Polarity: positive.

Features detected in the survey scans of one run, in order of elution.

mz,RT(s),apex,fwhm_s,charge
153.956,3,4.1e0,5,-
186.953,4,2.0e1,4,-
186.962,5,3.8e1,4,-
139.016,5,4.1e0,3,-
114.972,6,1.0e1,5,-
139.020,6,4.9e0,5,-
453.786,7,7.1e0,4,-
159.968,8,1.2e1,7,-
186.958,8,2.7e1,5,-
145.929,8,2.0e1,2,-
101.968,8,3.0e0,7,-
102.095,9,7.1e0,4,-
171.983,9,3.0e0,3,-
133.925,9,3.0e0,4,-
107.945,10,5.1e0,5,-
262.861,11,9.1e0,5,-
208.942,13,4.5e0,5,-
115.971,13,6.1e0,6,-
101.968,13,3.0e0,7,-
145.928,14,2.0e1,5,-
112.958,14,1.1e1,5,-
111.026,14,6.4e0,4,-
102.095,14,6.1e0,4,-
155.002,15,6.3e0,4,-
149.951,16,8.2e0,6,-
114.963,17,8.1e0,4,-
102.011,17,3.0e0,5,-
117.932,18,1.2e1,4,-
135.945,18,1.2e1,7,-
118.945,18,9.2e0,9,-
187.972,18,5.1e0,4,-
246.869,18,4.1e0,4,-
155.011,19,7.3e0,4,-
111.035,19,3.0e0,3,-
135.951,20,9.1e0,4,-
149.960,20,6.1e0,4,-
145.937,21,2.5e1,9,-
154.966,21,6.1e0,7,-
131.962,21,6.1e0,11,-
139.031,22,4.1e0,7,-
155.007,23,9.1e0,8,-
158.000,23,6.1e0,4,-
112.956,24,1.4e1,3,-
114.974,24,6.1e0,5,-
262.858,24,3.1e0,3,-
102.092,24,1.0e1,11,-
213.927,24,5.1e0,4,-
169.981,25,4.1e0,4,-
130.004,25,6.0e0,5,-
163.941,25,5.1e0,7,-
140.958,26,4.1e0,4,-
236.941,27,7.1e0,5,-
262.871,27,6.1e0,5,-
115.964,28,7.1e0,5,-
111.975,28,8.1e0,4,-
241.893,29,1.3e1,3,-
102.016,30,7.1e0,4,-
128.956,31,3.4e1,7,-
140.960,31,5.1e0,4,-
143.961,32,2.4e1,21,-
195.920,32,6.1e0,6,-
102.011,32,4.1e0,7,-
128.953,33,3.9e1,8,-
139.966,33,1.3e1,10,-
143.966,34,2.4e1,7,-
130.012,34,4.4e0,3,-
408.789,35,3.0e0,6,-
111.983,35,4.1e0,4,-
111.031,35,4.1e0,7,-
145.931,36,2.5e1,6,-
115.965,36,4.1e0,5,-
159.964,38,7.4e0,7,-
182.959,38,6.3e0,5,-
129.144,41,1.1e1,3,-
123.044,42,3.8e1,4,-
327.898,42,3.4e1,5,-
529.869,43,3.6e1,3,-
754.870,43,3.5e1,4,-
785.822,43,3.4e1,3,-
242.006,43,2.9e1,3,-
583.892,43,2.4e1,3,-
218.988,43,1.5e1,3,-
481.856,43,3.4e1,3,-
110.267,43,3.3e1,3,-
152.041,43,3.1e1,4,-
105.005,43,2.6e1,4,-
453.912,43,2.0e1,3,-
787.816,43,1.7e1,3,-
867.830,43,1.4e1,2,-
610.896,44,3.4e1,3,-
676.826,44,2.0e1,3,-
130.023,44,2.6e1,6,-
116.990,44,2.2e1,4,-
204.974,44,1.2e1,3,-
131.056,51,3.6e1,4,-
298.993,51,2.8e1,3,-
513.128,54,3.9e1,3,-
115.042,56,2.5e1,3,-
525.665,56,2.3e1,3,-
414.054,56,1.9e1,4,-
106.053,56,1.5e1,7,-
184.074,57,1.9e1,3,-
354.110,57,1.8e1,4,-
306.143,57,1.8e1,2,-
775.143,57,1.7e1,5,-
843.150,58,3.4e1,5,-
279.041,58,3.2e1,3,-
499.118,59,3.4e1,3,-
495.016,59,2.2e1,4,-
219.033,59,2.1e1,6,-
800.107,59,7.2e0,3,-
210.943,60,2.9e1,5,-
212.853,60,1.5e1,5,-
651.122,60,1.0e1,5,-
776.131,61,2.1e1,4,-
361.942,61,1.4e1,4,-
174.894,61,1.9e1,6,-
433.032,62,1.3e1,6,-
843.173,62,1.3e1,4,-
623.069,62,2.6e1,3,-
275.996,62,2.5e1,3,-
500.111,62,6.1e0,8,-
125.023,63,1.1e1,5,-
174.889,63,1.7e1,3,-
116.071,63,1.2e1,5,-
175.118,63,6.6e0,3,-
280.951,64,3.9e1,6,-
261.048,64,2.6e1,4,-
120.073,64,1.2e1,5,-
134.044,64,1.5e1,7,-
230.990,65,2.1e1,4,-
435.006,65,1.0e1,3,-
116.075,65,1.6e1,7,-
227.015,66,3.8e1,5,-
396.026,66,2.2e1,4,-
128.953,66,9.1e0,5,-
159.949,66,7.4e0,7,-
328.973,66,5.1e0,4,-
125.025,66,2.0e1,5,-
143.037,66,1.9e1,4,-
129.015,66,9.1e0,5,-
494.014,66,9.0e0,11,-
275.997,67,2.1e1,3,-
531.066,68,1.4e1,4,-
111.042,68,6.1e0,2,-
131.050,68,5.1e0,4,-
222.057,68,5.1e0,4,-
189.040,68,1.8e1,6,-
695.929,69,5.1e0,2,-
383.076,69,4.0e1,9,-
134.045,71,1.2e1,3,-
147.076,71,3.6e1,7,-
113.969,71,1.6e1,11,-
147.080,72,3.7e1,8,-
275.999,72,1.8e1,4,-
128.954,72,2.0e1,6,-
495.010,72,1.4e1,4,-
433.001,73,8.7e0,4,-
202.957,74,1.1e1,4,-
130.965,74,1.4e1,17,-
157.016,75,2.0e1,5,-
382.080,75,3.3e1,4,-
487.048,75,7.9e0,5,-
114.982,75,4.1e0,5,-
174.078,76,1.3e1,4,-
161.040,77,4.1e0,5,-
152.059,77,3.0e1,4,-
145.968,77,1.5e1,5,-
114.977,77,8.1e0,4,-
101.026,78,1.7e1,3,-
128.035,78,8.1e0,4,-
136.064,78,3.2e1,4,-
101.020,78,1.1e1,5,-
428.041,78,9.1e0,5,-
406.994,79,1.2e1,5,-
145.045,79,9.2e0,2,-
124.039,79,2.3e1,4,-
134.044,79,1.6e1,3,-
143.962,80,1.0e1,9,-
427.036,80,5.1e0,3,-
141.961,81,3.4e1,20,-
158.960,82,2.0e1,5,-
113.967,82,1.9e1,8,-
115.040,82,9.1e0,4,-
437.977,83,3.6e1,3,-
215.017,83,1.9e1,5,-
130.050,84,2.6e1,4,-
130.971,84,1.5e1,4,-
589.070,84,1.2e1,5,-
104.054,84,2.7e1,5,-
246.979,84,9.2e0,3,-
114.971,84,6.1e0,4,-
453.989,85,1.4e1,7,-
201.960,85,1.2e1,5,-
128.953,85,2.6e1,10,-
123.057,85,1.2e1,6,-
428.043,85,6.1e0,3,-
348.960,86,7.8e0,5,-
356.923,86,5.1e0,4,-
104.107,87,2.9e1,9,-
